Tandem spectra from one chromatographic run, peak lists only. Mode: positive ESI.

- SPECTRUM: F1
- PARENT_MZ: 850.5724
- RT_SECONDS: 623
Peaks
291.2224 (5)
311.2975 (9)
611.9122 (5)
621.8961 (5)
685.4686 (5)
688.4357 (5)
765.4838 (6)
815.4957 (6)
815.5577 (8)
816.0521 (5)
819.0980 (5)
846.5253 (6)
847.0708 (9)
847.5413 (10)
847.5882 (12)
848.0576 (15)
848.5757 (20)
850.5637 (100)

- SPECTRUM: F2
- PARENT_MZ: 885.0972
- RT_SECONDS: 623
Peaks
309.2779 (10)
465.0186 (8)
615.6836 (8)
796.5229 (9)
801.0466 (10)
801.5510 (7)
850.5494 (8)
850.5753 (9)
851.0715 (14)
851.5950 (7)
871.0892 (11)
880.5917 (10)
881.5844 (22)
881.6415 (11)
882.1059 (16)
882.5917 (27)
883.1255 (7)
885.0964 (100)

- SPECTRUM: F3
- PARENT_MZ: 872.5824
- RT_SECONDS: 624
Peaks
199.1296 (9)
283.2633 (9)
303.1686 (9)
309.2721 (30)
800.5472 (9)
837.5422 (11)
838.0579 (12)
841.5670 (12)
868.5923 (21)
869.0858 (9)
869.3406 (9)
869.5678 (19)
869.6201 (12)
870.5809 (16)
870.6209 (10)
870.9319 (13)
871.0800 (15)
872.5884 (100)

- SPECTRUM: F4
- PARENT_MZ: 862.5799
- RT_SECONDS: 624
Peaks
309.2820 (13)
423.7808 (6)
654.9416 (7)
677.4418 (8)
699.4712 (6)
799.5333 (9)
829.5671 (6)
831.5783 (7)
841.5944 (12)
858.5701 (13)
858.7060 (6)
859.0828 (22)
859.5748 (36)
860.0747 (26)
860.5764 (25)
860.9290 (16)
861.0309 (8)
862.5783 (100)

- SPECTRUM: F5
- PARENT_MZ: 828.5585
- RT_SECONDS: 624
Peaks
310.2833 (9)
320.8903 (9)
380.2586 (11)
621.4352 (8)
745.4485 (9)
756.5242 (10)
775.8373 (8)
791.7676 (10)
823.9801 (9)
824.5547 (17)
824.8770 (9)
825.0312 (17)
825.5461 (20)
825.5924 (20)
826.0469 (15)
826.2254 (8)
826.5566 (18)
828.5569 (100)

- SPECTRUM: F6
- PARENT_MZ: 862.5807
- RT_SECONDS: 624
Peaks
309.2790 (10)
748.2499 (4)
757.0347 (5)
781.0338 (5)
783.5222 (7)
827.5609 (5)
828.0480 (6)
831.5792 (6)
838.5869 (6)
858.0726 (4)
858.5455 (8)
858.9429 (6)
859.0604 (11)
859.5794 (25)
860.0803 (41)
860.5803 (23)
861.0794 (15)
862.5789 (100)

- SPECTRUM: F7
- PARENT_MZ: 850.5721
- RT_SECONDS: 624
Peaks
199.1320 (8)
309.2785 (20)
547.3633 (7)
778.2015 (8)
785.8128 (9)
818.5711 (9)
820.0515 (7)
828.5094 (7)
846.5654 (12)
847.0961 (13)
847.2874 (11)
847.5239 (10)
847.5726 (9)
847.6185 (7)
848.0575 (22)
848.1020 (19)
848.5913 (18)
850.5745 (100)

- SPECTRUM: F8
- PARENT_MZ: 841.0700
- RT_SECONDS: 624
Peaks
371.2564 (5)
411.2054 (5)
495.2414 (5)
549.3943 (5)
594.3948 (5)
701.4410 (6)
740.5092 (7)
759.5239 (5)
797.5394 (7)
807.0430 (7)
836.5544 (5)
837.0502 (16)
837.5616 (48)
838.0616 (44)
838.5653 (43)
839.0806 (11)
839.5593 (10)
841.0700 (100)

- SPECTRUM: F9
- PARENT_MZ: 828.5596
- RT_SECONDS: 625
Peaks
99.0864 (6)
365.2363 (5)
613.4130 (5)
730.0117 (8)
742.8049 (6)
793.5213 (6)
794.0117 (5)
796.0315 (8)
797.0305 (7)
824.5637 (16)
825.0458 (9)
825.0856 (13)
825.5534 (14)
826.0460 (10)
826.0833 (7)
826.2305 (5)
826.5588 (23)
828.5600 (100)

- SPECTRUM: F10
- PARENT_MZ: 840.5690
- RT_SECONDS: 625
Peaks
309.2801 (6)
311.2984 (9)
477.2788 (4)
713.9489 (4)
757.0095 (4)
759.0164 (4)
771.5235 (3)
805.5484 (4)
806.0500 (3)
830.0787 (3)
836.5215 (3)
837.0421 (5)
837.5549 (29)
837.9967 (3)
838.0623 (21)
838.5709 (27)
839.0589 (14)
840.5704 (100)

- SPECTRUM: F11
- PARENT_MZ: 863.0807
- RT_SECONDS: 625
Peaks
334.9572 (4)
719.9164 (4)
741.5568 (4)
778.0294 (5)
783.5464 (6)
809.1064 (4)
817.7586 (7)
828.5968 (5)
830.1487 (4)
836.0817 (4)
859.5784 (12)
860.0865 (25)
860.5760 (19)
860.9128 (8)
861.0253 (6)
861.0972 (14)
861.2682 (8)
863.0815 (100)

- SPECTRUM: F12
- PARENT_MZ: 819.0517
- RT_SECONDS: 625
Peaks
159.1498 (5)
309.2799 (10)
733.9051 (6)
736.5118 (6)
755.5115 (5)
756.5302 (6)
758.5942 (5)
783.5269 (10)
785.0346 (6)
787.5336 (9)
815.0490 (8)
815.5429 (46)
815.6039 (8)
816.0493 (22)
816.5470 (18)
817.0677 (12)
817.5382 (17)
819.0554 (100)

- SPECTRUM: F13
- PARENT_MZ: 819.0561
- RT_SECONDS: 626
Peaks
150.1403 (4)
309.2808 (7)
310.2868 (5)
667.9115 (3)
753.5050 (4)
784.0450 (3)
793.2752 (3)
814.5627 (3)
815.0259 (4)
815.2053 (4)
815.5436 (29)
816.0548 (21)
816.5504 (19)
816.6569 (3)
817.0547 (7)
817.3268 (4)
817.5504 (12)
819.0543 (100)

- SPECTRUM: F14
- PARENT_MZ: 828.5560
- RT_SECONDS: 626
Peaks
311.2967 (6)
624.3589 (6)
692.4762 (6)
742.5007 (6)
772.0340 (5)
793.5809 (5)
794.0392 (5)
794.5460 (6)
796.5470 (8)
797.0441 (6)
825.0455 (18)
825.5536 (14)
826.0486 (10)
826.1205 (9)
826.5389 (17)
826.5806 (23)
827.0518 (10)
828.5523 (100)

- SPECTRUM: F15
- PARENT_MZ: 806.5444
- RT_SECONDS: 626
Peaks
309.2830 (10)
311.2954 (11)
632.4265 (16)
647.4071 (9)
676.4315 (8)
750.1485 (8)
751.8292 (8)
765.4414 (10)
774.5487 (11)
775.0286 (9)
802.5502 (25)
803.0424 (20)
803.5355 (16)
804.0366 (23)
804.4945 (9)
804.5438 (17)
804.9615 (8)
806.5414 (100)

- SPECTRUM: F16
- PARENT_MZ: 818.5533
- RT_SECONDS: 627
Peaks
309.2770 (4)
311.2965 (3)
355.3264 (2)
455.7964 (2)
737.4804 (3)
762.4966 (2)
781.5082 (2)
783.5244 (3)
784.5433 (2)
814.6487 (2)
815.0349 (4)
815.5520 (19)
815.8697 (2)
816.0534 (24)
816.5513 (16)
816.8823 (3)
817.0428 (7)
818.5552 (100)

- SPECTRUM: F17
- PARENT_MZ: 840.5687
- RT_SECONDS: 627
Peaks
309.2812 (6)
365.7514 (3)
409.2735 (3)
450.9239 (3)
752.5336 (3)
766.5103 (3)
796.7781 (3)
797.0483 (4)
806.5510 (3)
807.0416 (4)
816.4822 (3)
836.4683 (4)
836.5768 (7)
837.5641 (19)
838.0670 (12)
838.5672 (16)
839.0664 (11)
840.5674 (100)

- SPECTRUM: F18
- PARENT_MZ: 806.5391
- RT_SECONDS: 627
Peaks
567.3068 (8)
639.4186 (6)
649.4001 (6)
687.3380 (7)
726.4485 (6)
771.5168 (13)
774.5336 (8)
775.0243 (9)
784.8611 (8)
786.7853 (6)
802.5271 (15)
802.5997 (9)
803.5209 (8)
803.5674 (13)
804.0520 (13)
804.4800 (8)
804.5554 (11)
806.5473 (100)

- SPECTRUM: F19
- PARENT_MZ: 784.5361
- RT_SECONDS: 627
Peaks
135.1201 (12)
283.2633 (13)
309.2869 (13)
749.7370 (16)
750.5198 (13)
780.5159 (37)
780.9135 (13)
781.0277 (28)
781.1862 (12)
781.5090 (35)
781.8365 (14)
782.0309 (44)
782.0811 (15)
782.2686 (12)
782.5139 (20)
782.5561 (16)
783.0359 (34)
784.5293 (100)

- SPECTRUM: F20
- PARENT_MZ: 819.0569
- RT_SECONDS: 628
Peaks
309.2756 (5)
311.2960 (4)
685.4590 (1)
780.4576 (1)
782.4971 (1)
783.5269 (5)
784.8029 (2)
788.5600 (1)
790.9930 (1)
815.0533 (4)
815.5543 (14)
815.6413 (2)
816.0485 (16)
816.5474 (12)
816.6644 (3)
817.0690 (6)
817.5427 (8)
819.0562 (100)

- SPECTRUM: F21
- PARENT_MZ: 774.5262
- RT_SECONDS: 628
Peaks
180.0635 (4)
307.2654 (3)
387.2390 (3)
605.3911 (4)
637.9821 (3)
647.8593 (3)
733.1674 (4)
740.5259 (4)
753.7847 (3)
757.3417 (3)
770.5547 (3)
770.6156 (6)
771.0222 (6)
771.4645 (3)
771.5203 (15)
772.0215 (31)
772.5348 (23)
774.5293 (100)

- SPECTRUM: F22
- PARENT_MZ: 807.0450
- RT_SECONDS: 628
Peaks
135.1194 (6)
235.0916 (9)
309.2775 (8)
311.2974 (12)
763.0114 (6)
774.5330 (22)
775.0326 (17)
795.6526 (7)
802.4114 (7)
802.5316 (7)
803.0322 (14)
803.5369 (25)
804.0269 (12)
804.0650 (8)
804.5527 (16)
804.8591 (11)
805.0465 (19)
807.0429 (100)

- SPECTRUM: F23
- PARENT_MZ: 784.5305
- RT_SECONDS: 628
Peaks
193.1919 (7)
508.3730 (8)
525.3544 (8)
716.4833 (8)
746.0110 (9)
747.0146 (7)
753.0265 (13)
779.9578 (8)
780.5339 (10)
781.0312 (17)
781.3511 (13)
781.5360 (23)
781.5869 (10)
782.0027 (25)
782.5344 (21)
782.6108 (8)
782.8275 (12)
784.5345 (100)

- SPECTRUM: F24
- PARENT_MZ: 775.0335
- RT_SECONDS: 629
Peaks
101.0895 (4)
516.6096 (4)
516.8564 (4)
632.3630 (4)
672.2009 (3)
683.2805 (4)
692.4799 (3)
743.4963 (3)
745.4993 (3)
753.1530 (3)
770.9971 (4)
771.5142 (29)
771.8744 (5)
772.0255 (22)
772.5389 (14)
773.0106 (9)
773.5116 (26)
775.0289 (100)

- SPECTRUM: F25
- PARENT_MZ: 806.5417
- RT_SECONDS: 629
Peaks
236.1902 (5)
287.1932 (5)
309.2838 (8)
311.2876 (7)
591.5062 (5)
664.4763 (8)
665.9142 (6)
774.5381 (17)
775.0226 (19)
788.5077 (5)
802.5234 (8)
803.0592 (11)
803.2303 (7)
803.5419 (12)
804.0381 (13)
804.5339 (11)
804.5861 (8)
806.5444 (100)

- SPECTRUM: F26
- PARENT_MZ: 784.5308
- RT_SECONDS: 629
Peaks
206.8866 (12)
283.2621 (8)
309.2804 (10)
311.2901 (8)
312.3051 (12)
331.1153 (8)
753.0073 (12)
753.5090 (8)
780.5594 (9)
781.0409 (29)
781.5272 (12)
781.6447 (7)
782.0005 (11)
782.0845 (10)
782.2766 (8)
782.5255 (13)
782.7537 (7)
784.5246 (100)

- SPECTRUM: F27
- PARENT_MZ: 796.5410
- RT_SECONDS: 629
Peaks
199.1378 (2)
310.2773 (2)
335.3051 (1)
419.2312 (1)
741.0032 (2)
743.3799 (1)
761.5197 (4)
762.0112 (2)
762.5226 (4)
780.8290 (1)
792.5419 (3)
792.9640 (1)
793.0264 (2)
793.5334 (14)
794.0419 (15)
794.5474 (7)
794.8596 (1)
796.5406 (100)

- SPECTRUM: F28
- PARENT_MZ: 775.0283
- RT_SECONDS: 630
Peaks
311.2919 (2)
529.3846 (2)
684.9304 (2)
690.4560 (2)
711.0017 (2)
739.9999 (4)
740.4913 (2)
740.5258 (2)
743.0253 (2)
743.5226 (2)
771.0046 (2)
771.2885 (2)
771.5287 (15)
772.0276 (10)
772.5302 (4)
773.0170 (8)
773.5060 (5)
775.0316 (100)

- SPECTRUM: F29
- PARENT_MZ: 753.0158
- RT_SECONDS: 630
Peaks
246.1491 (4)
271.1037 (4)
311.3042 (4)
372.2219 (5)
467.8090 (4)
611.3851 (4)
673.8008 (4)
693.0006 (4)
717.4965 (7)
718.0010 (5)
749.5015 (12)
749.5363 (11)
750.0250 (8)
750.5201 (7)
751.0380 (4)
751.1677 (6)
751.5078 (14)
753.0140 (100)

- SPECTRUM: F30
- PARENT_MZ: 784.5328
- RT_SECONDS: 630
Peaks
124.0478 (8)
199.1313 (9)
283.2666 (11)
309.2793 (7)
730.9993 (6)
749.5047 (8)
750.5183 (9)
752.5348 (7)
753.4636 (7)
780.5297 (11)
781.0374 (19)
781.1866 (7)
781.5280 (14)
782.0475 (17)
782.1550 (7)
782.4144 (8)
782.5319 (29)
784.5328 (100)

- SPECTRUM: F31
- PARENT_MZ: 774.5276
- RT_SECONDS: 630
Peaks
309.2799 (1)
310.2832 (1)
311.2934 (5)
349.7528 (1)
739.0027 (1)
739.5107 (2)
740.0187 (2)
763.5319 (1)
770.5223 (2)
771.0221 (3)
771.5233 (9)
771.6176 (1)
772.0267 (11)
772.2045 (2)
772.5156 (6)
772.5450 (5)
772.8568 (2)
774.5288 (100)

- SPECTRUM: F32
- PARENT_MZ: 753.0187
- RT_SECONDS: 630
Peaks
283.2633 (2)
309.2738 (9)
311.2967 (4)
321.7017 (4)
322.2846 (3)
409.9542 (3)
447.3055 (4)
513.0055 (3)
693.4221 (3)
742.6472 (3)
749.2081 (3)
749.5186 (6)
750.0170 (15)
750.5079 (12)
750.9792 (3)
751.0248 (9)
751.0531 (7)
753.0167 (100)

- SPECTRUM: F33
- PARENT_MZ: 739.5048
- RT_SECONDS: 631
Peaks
215.1433 (8)
309.2790 (12)
365.1768 (8)
438.7885 (9)
481.3459 (8)
582.8795 (9)
610.3877 (13)
633.7831 (11)
679.9143 (8)
685.9605 (8)
698.4709 (8)
708.4935 (16)
735.8312 (18)
736.5024 (35)
736.9790 (20)
737.4928 (20)
737.9953 (22)
739.5095 (100)
